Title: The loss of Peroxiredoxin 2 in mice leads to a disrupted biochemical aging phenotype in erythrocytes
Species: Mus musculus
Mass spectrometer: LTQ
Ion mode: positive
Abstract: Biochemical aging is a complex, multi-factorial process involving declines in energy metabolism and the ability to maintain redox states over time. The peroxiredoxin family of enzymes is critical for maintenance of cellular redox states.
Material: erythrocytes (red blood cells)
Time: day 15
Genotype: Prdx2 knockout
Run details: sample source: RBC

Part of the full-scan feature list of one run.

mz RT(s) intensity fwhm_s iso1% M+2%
664.6 351 9.6e3 3 - -
220.2 351 9.3e3 16 - -
689.5 351 9.2e3 3 - -
649.5 351 7.3e3 8 - -
454.0 352 5.6e4 8 - -
411.1 352 5.5e4 6 - -
284.4 352 4.4e4 3 - -
149.1 352 3.7e4 5 - -
234.1 352 3.2e4 10 - -
374.2 352 3.1e4 4 - -
435.6 352 3.1e4 3 - -
623.5 352 2.7e4 2 - -
195.0 352 2.7e4 6 - -
129.2 352 2.5e4 10 - -
223.1 352 2.4e4 3 - -
285.4 352 2.3e4 2 - -
791.6 352 2.2e4 4 - -
829.7 352 2.1e4 4 - -
885.6 352 2.0e4 2 - -
379.4 352 2.0e4 3 - -
280.1 352 1.9e4 9 - -
316.2 352 1.7e4 4 - -
182.2 352 1.6e4 11 - -
854.2 352 1.5e4 4 54 -
470.4 352 1.5e4 9 - -
386.4 352 1.5e4 3 - -
852.2 352 1.4e4 4 - -
358.2 352 1.4e4 4 - -
554.4 352 1.3e4 3 - -
667.8 352 1.3e4 3 - -
584.4 352 1.3e4 2 - -
228.2 352 1.3e4 6 - -
225.2 352 1.2e4 13 - -
903.9 352 1.2e4 4 68 -
190.2 352 1.1e4 5 - -
253.3 352 1.0e4 8 - -
264.1 352 9.8e3 4 - -
843.6 352 9.2e3 2 - -
696.4 352 9.0e3 3 - -
248.2 352 8.1e3 19 - -
